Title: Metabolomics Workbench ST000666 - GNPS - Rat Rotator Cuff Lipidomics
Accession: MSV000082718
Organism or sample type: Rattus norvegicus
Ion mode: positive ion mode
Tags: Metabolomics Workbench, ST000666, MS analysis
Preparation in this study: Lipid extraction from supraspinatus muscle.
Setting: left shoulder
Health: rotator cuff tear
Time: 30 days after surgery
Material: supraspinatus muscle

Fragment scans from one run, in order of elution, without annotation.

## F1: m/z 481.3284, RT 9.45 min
Mass | 147.117 | 149.132 | 151.074 | 161.130 | 163.148 | 169.088 | 175.149 | 177.165 | 189.164 | 191.177 | 197.081 | 203.177 | 205.084 | 205.194 | 215.182 | 217.195 | 229.193 | 231.101 | 231.212 | 233.123 | 237.113 | 243.210 | 245.226 | 265.139 | 271.244 | 417.278 | 421.377 | 435.290 | 449.304 | 455.312 | 463.324 | 467.315 | 467.415 | 477.336 | 477.448 | 481.330
rel_int | 5 | 7 | 3 | 3 | 6 | 5 | 3 | 3 | 4 | 4 | 66 | 3 | 3 | 3 | 3 | 5 | 5 | 5 | 5 | 3 | 9 | 3 | 3 | 2 | 4 | 5 | 3 | 5 | 9 | 5 | 5 | 68 | 3 | 3 | 100 | 83

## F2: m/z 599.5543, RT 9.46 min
Mass | 149.134 | 161.132 | 177.163 | 197.080 | 203.179 | 237.111 | 263.130 | 509.354 | 523.380 | 545.417 | 559.413 | 573.428 | 577.424 | 577.519 | 577.548 | 591.439 | 591.527 | 599.553
rel_int | 3 | 3 | 3 | 21 | 3 | 2 | 3 | 3 | 4 | 2 | 3 | 5 | 27 | 19 | 2 | 100 | 6 | 78

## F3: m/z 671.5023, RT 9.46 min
Mass | 147.117 | 149.132 | 163.149 | 175.147 | 177.161 | 197.080 | 203.180 | 215.178 | 229.192 | 237.113 | 255.211 | 257.228 | 263.129 | 283.240 | 325.293 | 351.299 | 365.324 | 421.380 | 461.412 | 475.428 | 487.430 | 517.484 | 523.374 | 577.423 | 577.516 | 591.439 | 591.495 | 591.528 | 599.237 | 599.506 | 599.552 | 639.485 | 653.480 | 653.505 | 669.366 | 671.502
rel_int | 1 | 1 | 1 | 1 | 1 | 24 | 1 | 1 | 1 | 2 | 1 | 1 | 1 | 1 | 1 | 1 | 1 | 1 | 1 | 1 | 1 | 1 | 2 | 4 | 6 | 20 | 3 | 1 | 1 | 20 | 27 | 2 | 1 | 1 | 1 | 100

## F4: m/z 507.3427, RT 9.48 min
Mass | 147.117 | 154.064 | 159.119 | 173.132 | 177.159 | 181.089 | 195.032 | 197.080 | 205.087 | 207.099 | 209.084 | 211.096 | 217.084 | 219.106 | 225.100 | 231.102 | 233.119 | 237.114 | 239.101 | 271.120 | 275.137 | 283.132 | 285.149 | 293.154 | 299.168 | 341.210 | 349.222 | 353.251 | 367.227 | 373.237 | 381.242 | 398.003 | 399.254 | 399.337 | 489.347 | 507.343
rel_int | 5 | 9 | 4 | 4 | 4 | 4 | 6 | 84 | 5 | 5 | 4 | 5 | 5 | 5 | 4 | 5 | 4 | 7 | 5 | 4 | 7 | 4 | 4 | 4 | 6 | 9 | 6 | 8 | 10 | 25 | 10 | 4 | 100 | 4 | 6 | 39

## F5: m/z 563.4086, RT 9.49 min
Mass | 147.116 | 149.134 | 177.161 | 182.059 | 195.042 | 197.080 | 202.074 | 203.180 | 215.178 | 237.112 | 245.109 | 249.111 | 259.135 | 271.237 | 301.145 | 317.175 | 329.183 | 338.962 | 339.229 | 355.232 | 367.231 | 367.337 | 373.235 | 381.238 | 399.253 | 423.960 | 463.426 | 465.359 | 507.344 | 507.401 | 543.792 | 545.395 | 545.456 | 545.505 | 545.545 | 563.410
rel_int | 2 | 2 | 3 | 4 | 6 | 30 | 3 | 4 | 7 | 8 | 2 | 2 | 8 | 3 | 2 | 3 | 4 | 7 | 3 | 3 | 5 | 3 | 6 | 11 | 46 | 4 | 4 | 5 | 56 | 3 | 2 | 6 | 23 | 100 | 11 | 43

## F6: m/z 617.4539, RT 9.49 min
Mass | 197.081 | 399.252 | 545.506 | 563.403 | 563.518 | 575.407 | 575.440 | 575.502 | 617.452
rel_int | 8 | 3 | 6 | 6 | 3 | 9 | 2 | 100 | 8

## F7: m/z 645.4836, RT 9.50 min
Mass | 197.081 | 237.114 | 245.224 | 263.238 | 399.258 | 481.325 | 545.450 | 545.512 | 549.407 | 558.168 | 563.412 | 563.496 | 575.404 | 575.504 | 617.180 | 617.459 | 617.516 | 627.470 | 627.631 | 645.489
rel_int | 39 | 4 | 2 | 2 | 4 | 2 | 2 | 10 | 2 | 9 | 5 | 4 | 8 | 100 | 39 | 17 | 65 | 3 | 2 | 81

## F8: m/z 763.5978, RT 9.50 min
Mass | 184.073 | 185.079 | 197.080 | 217.197 | 349.353 | 447.411 | 461.406 | 467.413 | 510.454 | 538.495 | 545.508 | 558.180 | 563.407 | 575.398 | 575.505 | 575.615 | 617.185 | 617.454 | 617.510 | 641.479 | 645.488 | 645.535 | 645.557 | 645.620 | 659.460 | 659.504 | 659.638 | 727.280 | 727.471 | 727.570 | 727.620 | 727.655 | 727.679 | 727.712 | 731.569 | 763.605
rel_int | 12 | 3 | 20 | 4 | 2 | 5 | 3 | 3 | 5 | 3 | 4 | 2 | 7 | 6 | 43 | 3 | 11 | 5 | 30 | 10 | 57 | 2 | 6 | 4 | 3 | 45 | 10 | 2 | 7 | 43 | 5 | 12 | 6 | 7 | 3 | 100

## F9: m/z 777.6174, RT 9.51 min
Mass | 184.074 | 197.081 | 385.271 | 386.272 | 468.413 | 479.406 | 480.415 | 490.399 | 520.443 | 548.471 | 562.482 | 575.504 | 576.505 | 576.532 | 589.525 | 590.523 | 617.185 | 617.455 | 617.510 | 617.540 | 645.490 | 659.498 | 659.525 | 659.676 | 727.521 | 727.564 | 727.632 | 727.660 | 731.580 | 745.591 | 759.740 | 763.473 | 763.521 | 763.605 | 763.687 | 777.622
rel_int | 7 | 5 | 3 | 4 | 8 | 8 | 8 | 3 | 3 | 3 | 3 | 26 | 9 | 3 | 6 | 12 | 4 | 5 | 7 | 4 | 27 | 17 | 10 | 3 | 4 | 22 | 3 | 6 | 9 | 4 | 5 | 8 | 7 | 100 | 8 | 99

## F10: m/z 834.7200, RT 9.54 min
Mass | 463.376 | 465.393 | 467.410 | 491.409 | 493.427 | 519.441 | 547.471 | 549.487 | 575.503 | 577.517 | 603.535 | 764.673 | 817.694 | 834.715
rel_int | 4 | 5 | 30 | 36 | 3 | 4 | 4 | 5 | 100 | 16 | 17 | 26 | 2 | 87

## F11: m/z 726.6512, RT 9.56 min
Mass | 239.238 | 313.272 | 339.289 | 425.359 | 426.408 | 427.401 | 439.376 | 453.393 | 467.409 | 481.424 | 495.436 | 495.452 | 509.459 | 523.475 | 537.488 | 551.474 | 551.507 | 565.514 | 565.543 | 585.529 | 593.554 | 691.650 | 724.380 | 726.661
rel_int | 3 | 1 | 1 | 2 | 3 | 1 | 7 | 60 | 22 | 9 | 3 | 2 | 6 | 3 | 19 | 2 | 18 | 2 | 2 | 2 | 2 | 11 | 3 | 100

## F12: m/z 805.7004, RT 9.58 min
Mass | 59.063 | 263.236 | 265.254 | 491.408 | 493.424 | 495.441 | 517.423 | 519.441 | 521.456 | 545.455 | 547.469 | 573.487 | 575.501 | 577.518 | 601.516 | 603.537 | 622.485 | 745.616 | 746.481 | 773.659 | 790.687 | 805.701
rel_int | 10 | 2 | 1 | 49 | 56 | 3 | 8 | 19 | 3 | 7 | 7 | 19 | 12 | 1 | 63 | 2 | 2 | 2 | 2 | 5 | 65 | 100

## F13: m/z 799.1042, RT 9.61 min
Mass | 217.018 | 411.045 | 587.056 | 604.539 | 605.072 | 781.087 | 799.098
rel_int | 77 | 100 | 9 | 6 | 33 | 3 | 8

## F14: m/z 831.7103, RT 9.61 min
Mass | 59.064 | 411.045 | 481.426 | 507.435 | 529.426 | 531.440 | 533.449 | 543.442 | 547.469 | 557.456 | 559.469 | 561.487 | 569.451 | 571.477 | 573.485 | 575.507 | 587.504 | 599.500 | 601.513 | 605.073 | 798.660 | 802.554 | 802.691 | 811.678 | 828.544 | 828.581 | 828.703 | 831.713
rel_int | 12 | 5 | 2 | 2 | 3 | 12 | 4 | 4 | 3 | 3 | 3 | 4 | 2 | 2 | 5 | 5 | 2 | 15 | 7 | 2 | 2 | 2 | 21 | 7 | 3 | 3 | 81 | 100

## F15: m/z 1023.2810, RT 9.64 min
Mass | 59.064 | 299.062 | 355.069 | 359.027 | 429.087 | 503.108 | 916.737 | 916.796 | 979.799 | 979.844 | 980.274
rel_int | 3 | 6 | 6 | 3 | 11 | 9 | 11 | 3 | 4 | 2 | 100

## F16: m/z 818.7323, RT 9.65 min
Mass | 263.236 | 337.274 | 339.288 | 517.425 | 518.426 | 519.440 | 520.442 | 521.448 | 522.460 | 523.460 | 543.438 | 544.442 | 545.452 | 546.458 | 547.468 | 548.473 | 549.479 | 571.471 | 572.474 | 573.483 | 574.484 | 575.495 | 576.508 | 577.508 | 599.502 | 600.503 | 601.513 | 602.520 | 603.523 | 760.587 | 781.669 | 783.680 | 799.676 | 801.685 | 816.125 | 816.704
rel_int | 4 | 5 | 3 | 17 | 7 | 100 | 37 | 51 | 6 | 6 | 6 | 2 | 29 | 8 | 40 | 12 | 14 | 30 | 11 | 36 | 7 | 21 | 5 | 7 | 46 | 14 | 44 | 8 | 12 | 4 | 3 | 3 | 17 | 30 | 4 | 62

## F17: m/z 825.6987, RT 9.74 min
Mass | 239.238 | 265.255 | 465.389 | 467.409 | 493.424 | 495.440 | 521.455 | 523.470 | 549.484 | 569.450 | 577.517 | 597.482 | 766.689 | 825.693
rel_int | 2 | 3 | 2 | 66 | 95 | 32 | 43 | 5 | 39 | 2 | 90 | 2 | 81 | 100

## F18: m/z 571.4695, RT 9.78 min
Mass | 81.072 | 95.086 | 133.099 | 135.115 | 137.133 | 147.116 | 161.135 | 165.092 | 173.134 | 215.176 | 235.208 | 239.239 | 285.247 | 289.289 | 307.304 | 329.006 | 337.278 | 359.027 | 371.062 | 385.344 | 417.377 | 427.308 | 429.205 | 429.290 | 429.338 | 429.370 | 445.366 | 467.299 | 467.406 | 479.411 | 571.470
rel_int | 1 | 1 | 1 | 1 | 1 | 1 | 1 | 1 | 1 | 1 | 1 | 1 | 1 | 1 | 1 | 1 | 2 | 2 | 2 | 1 | 1 | 1 | 1 | 1 | 1 | 22 | 7 | 2 | 26 | 1 | 100

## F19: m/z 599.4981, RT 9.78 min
Mass | 81.072 | 149.131 | 161.133 | 175.150 | 245.227 | 263.236 | 319.256 | 429.374 | 445.369 | 467.378 | 467.411 | 571.468 | 573.483 | 573.586 | 597.613 | 599.499
rel_int | 1 | 1 | 1 | 1 | 1 | 2 | 1 | 3 | 1 | 1 | 3 | 26 | 30 | 1 | 1 | 100

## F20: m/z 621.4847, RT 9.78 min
Mass | 263.238 | 467.409 | 571.466 | 573.482 | 599.500 | 621.487
rel_int | 2 | 2 | 14 | 16 | 100 | 18

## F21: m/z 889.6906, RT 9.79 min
Mass | 493.424 | 495.437 | 519.439 | 521.454 | 535.468 | 547.471 | 559.465 | 561.484 | 573.484 | 575.498 | 583.469 | 585.484 | 599.495 | 602.518 | 603.535 | 621.483 | 623.499 | 792.710 | 798.668 | 863.698 | 880.733
rel_int | 2 | 6 | 6 | 2 | 2 | 7 | 9 | 10 | 2 | 11 | 4 | 2 | 2 | 3 | 2 | 3 | 3 | 3 | 3 | 4 | 100

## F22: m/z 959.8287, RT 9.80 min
Mass | 59.064 | 597.488 | 599.499 | 874.694 | 899.700 | 909.759 | 949.717
rel_int | 7 | 5 | 3 | 4 | 2 | 23 | 100

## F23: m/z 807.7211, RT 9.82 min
Mass | 59.065 | 184.074 | 493.422 | 515.414 | 771.489 | 771.642 | 771.777 | 807.712
rel_int | 4 | 7 | 22 | 3 | 4 | 100 | 2 | 42

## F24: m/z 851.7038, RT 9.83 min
Mass | 287.237 | 521.448 | 533.457 | 547.472 | 559.469 | 571.470 | 573.481 | 575.499 | 595.467 | 601.517 | 623.502 | 830.716 | 833.601 | 833.728 | 851.706
rel_int | 2 | 1 | 2 | 4 | 1 | 2 | 3 | 2 | 2 | 3 | 1 | 15 | 3 | 60 | 100

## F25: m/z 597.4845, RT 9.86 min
Mass | 311.259 | 495.437 | 519.387 | 519.439 | 521.454 | 597.483
rel_int | 2 | 14 | 2 | 56 | 100 | 88

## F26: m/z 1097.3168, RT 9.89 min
Mass | 221.084 | 239.094 | 281.052 | 299.062 | 355.069 | 415.038 | 429.089 | 503.107 | 599.500 | 623.496 | 647.504 | 944.769 | 973.720 | 1054.293 | 1097.321
rel_int | 3 | 2 | 3 | 6 | 16 | 2 | 8 | 7 | 5 | 6 | 5 | 8 | 100 | 91 | 17

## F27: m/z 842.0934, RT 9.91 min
Mass | 184.072 | 261.223 | 313.277 | 317.249 | 481.425 | 495.446 | 499.464 | 509.461 | 523.469 | 545.455 | 547.467 | 551.494 | 573.485 | 613.553 | 754.529 | 754.584 | 754.687 | 783.691 | 801.557 | 801.690
rel_int | 5 | 6 | 3 | 2 | 5 | 3 | 2 | 3 | 7 | 12 | 100 | 2 | 14 | 4 | 2 | 10 | 12 | 6 | 2 | 91

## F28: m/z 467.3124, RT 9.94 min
Mass | 81.071 | 95.090 | 119.085 | 121.098 | 137.061 | 143.086 | 145.100 | 147.119 | 149.135 | 151.076 | 154.063 | 161.131 | 163.154 | 169.088 | 173.131 | 181.083 | 187.074 | 189.169 | 195.102 | 197.080 | 203.177 | 205.087 | 211.094 | 217.197 | 235.091 | 241.118 | 249.102 | 255.211 | 259.134 | 263.131 | 271.244 | 435.285 | 449.296 | 467.314
rel_int | 3 | 2 | 2 | 3 | 2 | 2 | 2 | 7 | 6 | 7 | 5 | 5 | 7 | 4 | 4 | 5 | 3 | 3 | 4 | 72 | 1 | 1 | 5 | 2 | 2 | 2 | 2 | 3 | 2 | 5 | 3 | 13 | 6 | 100

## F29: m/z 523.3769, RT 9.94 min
Mass | 57.072 | 169.086 | 177.163 | 181.087 | 196.077 | 197.080 | 211.204 | 221.080 | 231.100 | 235.134 | 237.114 | 239.237 | 251.130 | 263.129 | 273.147 | 287.163 | 327.207 | 366.881 | 421.322 | 435.285 | 448.992 | 449.289 | 450.970 | 467.313 | 467.466 | 477.336 | 491.344 | 505.369 | 509.016 | 509.287 | 509.309 | 509.362 | 509.456 | 509.490 | 521.852 | 523.377
rel_int | 4 | 4 | 4 | 6 | 5 | 100 | 10 | 4 | 4 | 5 | 7 | 4 | 5 | 7 | 4 | 4 | 7 | 4 | 7 | 6 | 12 | 9 | 18 | 82 | 9 | 6 | 11 | 6 | 10 | 12 | 4 | 64 | 77 | 5 | 4 | 64

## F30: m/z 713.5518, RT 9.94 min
Mass | 154.064 | 163.147 | 173.133 | 195.108 | 197.080 | 207.102 | 211.098 | 211.213 | 219.103 | 221.121 | 231.103 | 235.108 | 237.112 | 245.224 | 259.244 | 263.127 | 299.156 | 325.288 | 427.279 | 448.987 | 467.314 | 477.325 | 491.346 | 505.362 | 507.785 | 509.301 | 509.365 | 509.456 | 521.835 | 523.176 | 523.375 | 523.470 | 523.510 | 713.551
rel_int | 3 | 3 | 3 | 2 | 62 | 3 | 3 | 2 | 2 | 3 | 3 | 2 | 5 | 2 | 4 | 4 | 2 | 2 | 2 | 4 | 27 | 2 | 3 | 5 | 2 | 9 | 29 | 25 | 3 | 2 | 40 | 100 | 2 | 80

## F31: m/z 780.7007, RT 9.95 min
Mass | 184.073 | 197.080 | 235.102 | 237.110 | 257.222 | 450.980 | 467.317 | 479.412 | 481.425 | 493.426 | 495.433 | 505.354 | 507.439 | 509.328 | 509.356 | 509.453 | 521.450 | 523.377 | 523.420 | 523.469 | 535.469 | 537.480 | 549.496 | 551.493 | 551.525 | 563.503 | 565.517 | 591.536 | 713.498 | 713.552 | 713.618 | 713.654 | 721.475 | 745.622 | 762.775 | 780.702
rel_int | 8 | 26 | 3 | 3 | 3 | 3 | 5 | 3 | 9 | 2 | 5 | 4 | 20 | 3 | 15 | 19 | 9 | 17 | 3 | 72 | 12 | 5 | 3 | 4 | 3 | 4 | 4 | 3 | 2 | 87 | 2 | 4 | 6 | 4 | 3 | 100

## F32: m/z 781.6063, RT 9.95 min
Mass | 184.074 | 197.081 | 237.110 | 239.236 | 448.995 | 467.315 | 479.421 | 481.422 | 493.425 | 507.438 | 508.446 | 509.361 | 509.459 | 510.467 | 521.456 | 522.455 | 523.381 | 523.410 | 523.467 | 524.470 | 535.470 | 536.471 | 537.477 | 537.503 | 549.489 | 551.491 | 551.512 | 563.501 | 597.484 | 631.468 | 713.552 | 713.577 | 721.482 | 745.634 | 762.766 | 781.608
rel_int | 12 | 22 | 3 | 3 | 3 | 8 | 4 | 7 | 4 | 26 | 12 | 8 | 16 | 3 | 9 | 3 | 7 | 3 | 50 | 6 | 13 | 4 | 6 | 5 | 3 | 5 | 6 | 5 | 5 | 3 | 33 | 10 | 4 | 3 | 8 | 100

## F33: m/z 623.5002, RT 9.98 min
Mass | 571.471 | 573.485 | 623.499
rel_int | 10 | 100 | 32

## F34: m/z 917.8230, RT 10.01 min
Mass | 599.500 | 621.483 | 901.721
rel_int | 5 | 11 | 100

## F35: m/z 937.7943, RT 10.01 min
Mass | 59.064 | 621.487 | 901.725 | 917.698 | 934.825 | 937.793
rel_int | 10 | 1 | 11 | 17 | 1 | 100

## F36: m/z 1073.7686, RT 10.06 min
Mass | 195.036 | 938.798 | 1073.767
rel_int | 22 | 100 | 16

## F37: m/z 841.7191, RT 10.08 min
Mass | 547.473 | 575.504 | 599.494 | 601.517 | 799.679 | 835.601 | 835.739 | 839.052 | 841.726
rel_int | 4 | 3 | 2 | 53 | 41 | 4 | 100 | 2 | 46

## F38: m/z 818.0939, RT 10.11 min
Mass | 184.077 | 211.205 | 337.276 | 523.471 | 587.506 | 647.501 | 647.540 | 647.567
rel_int | 3 | 3 | 2 | 100 | 25 | 23 | 3 | 3

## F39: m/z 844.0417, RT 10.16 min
Mass | 184.074 | 261.221 | 313.271 | 317.248 | 509.454 | 517.455 | 523.469 | 537.489 | 551.507 | 573.488 | 575.500 | 625.519 | 782.569 | 782.722 | 811.704 | 811.733 | 829.719
rel_int | 4 | 6 | 4 | 2 | 3 | 3 | 4 | 4 | 11 | 27 | 23 | 12 | 44 | 7 | 5 | 5 | 100

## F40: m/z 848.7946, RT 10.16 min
Mass | 261.222 | 547.471 | 548.474 | 549.482 | 550.490 | 551.494 | 552.504 | 553.509 | 573.485 | 574.490 | 575.494 | 576.506 | 577.509 | 578.520 | 579.524 | 601.517 | 602.521 | 603.525 | 605.539 | 782.564 | 813.725 | 829.726 | 831.730 | 846.075
rel_int | 2 | 8 | 17 | 31 | 41 | 49 | 18 | 16 | 26 | 71 | 100 | 46 | 55 | 8 | 9 | 3 | 12 | 16 | 3 | 11 | 5 | 23 | 28 | 5
